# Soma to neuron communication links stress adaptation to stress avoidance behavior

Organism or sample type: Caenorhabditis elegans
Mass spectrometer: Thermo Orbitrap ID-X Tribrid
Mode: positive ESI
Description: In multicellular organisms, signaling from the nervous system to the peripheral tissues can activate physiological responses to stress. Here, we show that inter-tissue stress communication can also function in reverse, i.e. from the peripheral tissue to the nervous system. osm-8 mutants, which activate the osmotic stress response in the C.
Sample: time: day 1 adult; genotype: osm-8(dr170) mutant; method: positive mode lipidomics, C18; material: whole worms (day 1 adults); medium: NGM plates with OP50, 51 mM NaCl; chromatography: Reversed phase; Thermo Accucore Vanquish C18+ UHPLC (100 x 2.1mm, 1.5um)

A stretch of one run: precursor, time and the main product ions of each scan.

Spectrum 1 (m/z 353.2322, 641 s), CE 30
292.118	100
162.152	90
124.866	85
73.976	80
64.897	79

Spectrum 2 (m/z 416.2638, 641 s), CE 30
88.112	100
109.486	48
220.847	46
94.552	43

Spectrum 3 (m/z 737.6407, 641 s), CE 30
184.073	100

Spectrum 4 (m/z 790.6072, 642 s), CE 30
184.073	100
221.464	7
101.723	7
549.607	6
499.849	6

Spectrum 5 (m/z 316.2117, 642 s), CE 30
102.092	100
111.044	76
58.935	59
279.152	58
284.766	57
167.115	54

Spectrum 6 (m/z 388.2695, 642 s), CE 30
88.112	100
102.128	25
101.690	23
99.244	21
225.015	21
97.333	20

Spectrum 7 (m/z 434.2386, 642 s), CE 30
88.112	100
74.097	51
141.190	41
87.680	38

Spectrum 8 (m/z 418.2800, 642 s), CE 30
88.112	100
59.060	63
62.323	37
290.780	33
137.508	32
63.813	32
148.383	30

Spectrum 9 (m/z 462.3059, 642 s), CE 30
88.112	100
102.128	51
60.081	42
59.060	40
68.889	36

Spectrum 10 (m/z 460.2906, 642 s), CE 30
88.112	100
159.066	89
119.086	86
383.316	82
350.859	50
345.847	43
340.416	41

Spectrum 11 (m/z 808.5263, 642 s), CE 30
184.073	100
86.096	4

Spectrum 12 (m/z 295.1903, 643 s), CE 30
239.882	100
104.260	88
89.280	87

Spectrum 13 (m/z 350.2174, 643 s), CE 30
76.254	100
55.906	90
72.217	76
54.520	71
200.717	68
131.260	65

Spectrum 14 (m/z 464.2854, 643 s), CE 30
88.112	100
74.097	63
306.862	57
139.012	51
112.023	44
120.117	43

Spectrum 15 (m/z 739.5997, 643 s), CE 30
184.073	100
185.077	9

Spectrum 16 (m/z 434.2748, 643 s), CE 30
88.112	100
97.065	55
279.852	38
79.992	34
87.042	32
217.969	30
201.776	30

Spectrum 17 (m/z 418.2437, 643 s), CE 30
88.112	100
74.096	52
69.695	32

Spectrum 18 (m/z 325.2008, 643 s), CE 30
137.097	100
169.087	87
199.842	86
75.200	82
127.267	72
73.557	72

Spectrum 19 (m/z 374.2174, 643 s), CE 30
88.112	100
59.060	37
165.327	36
188.488	35
56.123	35
366.050	34
51.244	33
91.648	32

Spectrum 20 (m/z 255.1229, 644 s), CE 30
55.581	100
193.949	99
57.130	98
84.400	96

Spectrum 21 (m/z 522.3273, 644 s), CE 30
70.329	100
115.129	100
113.059	94

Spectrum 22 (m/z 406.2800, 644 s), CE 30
88.112	100
59.060	88
51.484	81
58.239	80
101.059	79
90.650	76

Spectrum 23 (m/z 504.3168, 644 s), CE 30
88.112	100
499.236	46
59.061	46
97.064	39
82.118	39

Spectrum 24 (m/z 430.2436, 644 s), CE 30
88.112	100
102.128	50
59.061	48
123.081	39
57.032	35

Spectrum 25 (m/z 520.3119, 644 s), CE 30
88.112	100
59.060	69
78.015	62
246.989	59
409.477	58

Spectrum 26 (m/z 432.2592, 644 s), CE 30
88.112	100
59.060	30
91.941	23
349.416	20

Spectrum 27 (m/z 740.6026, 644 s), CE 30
184.073	100
599.504	28
185.077	19
339.289	6
186.077	6
600.506	5
93.070	4
95.085	3
81.070	3
86.096	3
163.149	3

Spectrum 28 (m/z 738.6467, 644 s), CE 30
184.073	100

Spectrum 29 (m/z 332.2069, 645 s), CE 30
88.112	100
169.085	93
164.854	66
215.872	62

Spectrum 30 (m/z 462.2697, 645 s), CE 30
102.128	100
88.112	90
59.060	55
123.081	45
110.124	38
220.850	37

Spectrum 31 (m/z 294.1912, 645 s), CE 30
171.044	100
198.291	97
158.080	89
50.763	82

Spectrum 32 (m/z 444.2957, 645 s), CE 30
88.112	100
155.070	62
72.963	61
263.478	58

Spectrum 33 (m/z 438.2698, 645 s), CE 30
150.027	100
133.086	98
239.149	92
253.767	71
104.986	59
358.689	58
76.071	56
381.301	55
209.856	53
418.097	49

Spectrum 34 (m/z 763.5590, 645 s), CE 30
577.520	100
622.491	100
164.008	75
120.966	65
123.117	33
391.039	30
472.540	29

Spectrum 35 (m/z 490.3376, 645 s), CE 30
88.112	100
59.060	59
74.096	36
154.120	32
60.929	31

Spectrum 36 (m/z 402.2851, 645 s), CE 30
88.112	100
59.060	98
102.128	76
327.117	62
99.044	61
248.983	57
51.030	54
97.064	50
61.086	49

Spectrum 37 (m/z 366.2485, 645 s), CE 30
118.121	100
284.296	99
224.975	96
240.155	89
153.117	87

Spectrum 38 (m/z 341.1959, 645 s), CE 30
51.069	100
137.657	100
73.875	98
68.575	86

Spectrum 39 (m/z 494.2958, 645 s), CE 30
99.044	100
88.113	92
59.061	86
267.918	75
104.854	68
214.753	63

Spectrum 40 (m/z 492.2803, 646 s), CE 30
102.127	100
59.060	49
88.112	32
134.051	30
113.029	30

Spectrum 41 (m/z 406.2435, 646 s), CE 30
88.112	100
320.301	72
304.294	69
120.939	62

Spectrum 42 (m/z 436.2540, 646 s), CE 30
149.024	100
167.034	25
88.112	13
250.212	10

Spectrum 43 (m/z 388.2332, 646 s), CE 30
88.112	100
102.127	18
65.973	15
224.785	15

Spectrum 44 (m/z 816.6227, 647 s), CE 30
184.073	100
505.331	5
761.676	4
748.176	4
146.146	4
123.867	4

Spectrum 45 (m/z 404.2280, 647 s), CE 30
88.112	100
141.188	53
55.414	53
56.517	52
298.688	52
85.457	52
259.616	45
76.155	42

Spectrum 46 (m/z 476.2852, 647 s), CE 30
59.060	100
88.112	75
62.399	68
108.719	63
329.709	61
137.241	60
341.545	58
70.279	54

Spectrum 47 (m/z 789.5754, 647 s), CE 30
603.534	100
184.074	45
331.011	16
440.740	15
206.256	14
140.834	14

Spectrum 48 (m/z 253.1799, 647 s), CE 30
100.016	100
108.976	99
161.314	94
55.614	89
83.405	88
64.831	88
160.813	82

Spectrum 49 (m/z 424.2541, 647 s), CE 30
239.149	100
371.635	83
244.559	73
113.359	72
180.233	70

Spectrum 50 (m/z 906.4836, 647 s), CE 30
119.085	100
133.066	15
870.914	12
192.983	12
96.027	11
363.169	11
229.781	11

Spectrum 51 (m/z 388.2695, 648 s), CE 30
88.112	100
77.343	20
306.529	19
234.224	18
205.435	17

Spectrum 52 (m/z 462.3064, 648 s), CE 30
88.112	100
102.127	57
59.060	51
95.116	40

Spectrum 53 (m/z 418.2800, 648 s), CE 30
88.112	100
129.671	43
83.417	36
53.046	36

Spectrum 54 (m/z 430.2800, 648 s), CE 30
88.112	100
275.676	36
100.871	34
54.983	33
71.239	32
268.537	31
50.484	30

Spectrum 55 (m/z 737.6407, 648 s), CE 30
184.073	100

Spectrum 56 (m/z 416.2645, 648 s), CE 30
88.112	100
56.729	36
170.159	35
81.037	34
179.488	33
68.126	32
71.225	31

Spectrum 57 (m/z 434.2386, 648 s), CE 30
97.064	100
88.112	92
428.365	74
268.046	71
84.035	52

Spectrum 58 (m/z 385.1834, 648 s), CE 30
97.065	100
109.065	57
88.112	46
181.899	42
303.346	38

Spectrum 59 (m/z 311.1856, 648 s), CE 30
123.080	100
109.102	98
224.628	82
243.033	80
69.211	76
253.341	75
89.621	72
88.471	70
51.097	63

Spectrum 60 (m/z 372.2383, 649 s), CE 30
88.112	100
230.956	38
56.031	35
84.079	34
